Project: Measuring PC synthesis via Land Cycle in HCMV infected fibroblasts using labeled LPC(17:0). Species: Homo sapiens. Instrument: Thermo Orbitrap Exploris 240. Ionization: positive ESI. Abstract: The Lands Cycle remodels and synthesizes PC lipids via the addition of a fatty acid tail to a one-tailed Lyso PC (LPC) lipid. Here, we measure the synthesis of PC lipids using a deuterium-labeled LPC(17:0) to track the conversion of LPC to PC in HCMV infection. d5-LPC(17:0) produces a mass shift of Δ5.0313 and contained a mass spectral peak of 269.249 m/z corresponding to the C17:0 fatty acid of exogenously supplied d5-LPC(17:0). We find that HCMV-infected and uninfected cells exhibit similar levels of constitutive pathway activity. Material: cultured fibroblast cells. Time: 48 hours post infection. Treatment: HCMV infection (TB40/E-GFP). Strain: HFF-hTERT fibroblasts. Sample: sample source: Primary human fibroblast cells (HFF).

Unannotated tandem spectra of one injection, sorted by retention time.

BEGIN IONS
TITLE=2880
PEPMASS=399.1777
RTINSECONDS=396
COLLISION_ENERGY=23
50.073 6
56.077 6
99.080 5
116.107 15
127.112 8
134.118 13
264.238 5
282.859 6
381.353 7
399.178 999
END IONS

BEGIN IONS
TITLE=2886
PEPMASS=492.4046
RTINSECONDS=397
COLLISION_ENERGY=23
76.016 712
97.046 656
107.129 759
126.146 702
135.081 670
206.175 746
209.117 999
255.953 639
270.091 637
349.970 640
418.898 735
END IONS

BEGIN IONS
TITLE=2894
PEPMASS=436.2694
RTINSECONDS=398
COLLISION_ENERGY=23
55.949 999
55.982 890
74.079 760
139.983 919
148.054 948
417.970 892
END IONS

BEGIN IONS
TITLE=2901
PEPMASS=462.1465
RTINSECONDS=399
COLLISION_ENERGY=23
58.932 706
83.976 638
228.961 927
263.142 723
360.228 798
430.088 999
END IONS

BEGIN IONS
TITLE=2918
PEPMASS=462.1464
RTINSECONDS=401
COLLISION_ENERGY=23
126.847 873
137.006 899
228.964 999
242.207 820
END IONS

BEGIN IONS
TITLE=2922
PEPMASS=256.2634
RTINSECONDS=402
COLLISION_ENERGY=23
256.263 999
END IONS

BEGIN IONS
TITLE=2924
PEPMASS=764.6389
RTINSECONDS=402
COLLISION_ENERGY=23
184.073 41
482.384 6
500.394 43
510.354 5
764.638 999
END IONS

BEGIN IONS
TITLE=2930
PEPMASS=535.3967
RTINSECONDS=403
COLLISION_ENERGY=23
369.300 8
535.396 999
END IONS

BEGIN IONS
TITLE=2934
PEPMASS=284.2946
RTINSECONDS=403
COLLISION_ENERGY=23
284.294 999
END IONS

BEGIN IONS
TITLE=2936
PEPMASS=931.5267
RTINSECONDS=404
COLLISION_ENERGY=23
286.990 203
647.259 7
931.526 999
END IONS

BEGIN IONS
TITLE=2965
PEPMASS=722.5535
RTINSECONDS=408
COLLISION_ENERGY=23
86.096 6
184.073 181
185.077 14
520.508 11
693.008 16
693.512 14
722.553 999
END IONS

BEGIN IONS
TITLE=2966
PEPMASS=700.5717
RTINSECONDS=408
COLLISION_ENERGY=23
116.945 40
184.073 999
201.070 38
216.045 36
228.964 55
252.269 40
264.269 243
285.086 32
491.419 34
502.498 79
520.507 217
559.471 113
582.621 46
641.415 49
682.562 136
END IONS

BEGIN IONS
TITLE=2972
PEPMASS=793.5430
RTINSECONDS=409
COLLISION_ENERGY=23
184.073 289
542.491 50
666.482 481
725.556 999
726.560 39
793.544 77
END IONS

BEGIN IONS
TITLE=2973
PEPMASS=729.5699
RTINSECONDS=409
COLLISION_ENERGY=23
184.073 750
210.069 37
670.497 44
711.560 999
729.567 63
END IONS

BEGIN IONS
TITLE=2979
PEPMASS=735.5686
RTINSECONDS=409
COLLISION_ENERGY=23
184.073 999
735.569 210
END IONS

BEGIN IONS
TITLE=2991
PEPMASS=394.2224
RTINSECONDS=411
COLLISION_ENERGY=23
81.959 374
91.093 398
114.858 376
228.966 999
258.113 417
275.123 418
390.363 442
END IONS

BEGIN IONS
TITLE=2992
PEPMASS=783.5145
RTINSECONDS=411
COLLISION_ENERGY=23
120.966 31
184.073 231
207.998 999
577.518 249
599.502 115
666.481 33
667.486 170
697.477 103
726.560 399
END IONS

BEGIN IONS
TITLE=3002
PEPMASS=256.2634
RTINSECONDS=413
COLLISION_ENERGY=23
256.263 999
END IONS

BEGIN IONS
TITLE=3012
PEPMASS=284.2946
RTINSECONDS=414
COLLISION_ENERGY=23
284.295 999
END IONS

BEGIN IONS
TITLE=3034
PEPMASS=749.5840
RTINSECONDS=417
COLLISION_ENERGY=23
184.073 999
749.583 239
END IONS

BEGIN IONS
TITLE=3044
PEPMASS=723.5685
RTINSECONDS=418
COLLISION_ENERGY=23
184.073 999
723.568 216
END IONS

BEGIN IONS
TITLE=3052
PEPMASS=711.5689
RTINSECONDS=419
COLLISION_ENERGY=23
184.073 999
711.565 317
END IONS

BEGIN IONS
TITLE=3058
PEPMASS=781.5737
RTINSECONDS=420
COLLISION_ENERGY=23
184.073 999
185.077 112
596.566 394
END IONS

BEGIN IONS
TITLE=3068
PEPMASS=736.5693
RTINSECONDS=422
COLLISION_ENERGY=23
184.073 388
185.077 19
736.569 999
END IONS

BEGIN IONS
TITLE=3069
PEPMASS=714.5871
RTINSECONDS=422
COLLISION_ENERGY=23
164.009 44
184.073 999
228.969 45
264.268 289
516.511 128
534.524 244
539.431 39
573.485 246
655.429 62
671.454 47
696.575 181
END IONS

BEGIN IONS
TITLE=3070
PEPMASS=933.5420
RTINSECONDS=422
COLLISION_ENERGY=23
286.990 171
629.550 6
630.554 6
649.274 7
933.542 999
END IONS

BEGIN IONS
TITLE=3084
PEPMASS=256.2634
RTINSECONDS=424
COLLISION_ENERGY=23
256.263 999
END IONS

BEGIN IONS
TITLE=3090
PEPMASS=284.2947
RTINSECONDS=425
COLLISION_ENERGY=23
284.294 999
END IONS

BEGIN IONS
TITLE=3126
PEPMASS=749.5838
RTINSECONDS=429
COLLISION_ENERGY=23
184.073 999
749.583 226
END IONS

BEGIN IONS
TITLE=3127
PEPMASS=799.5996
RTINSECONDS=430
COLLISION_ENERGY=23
184.073 999
195.003 49
207.998 69
799.605 200
END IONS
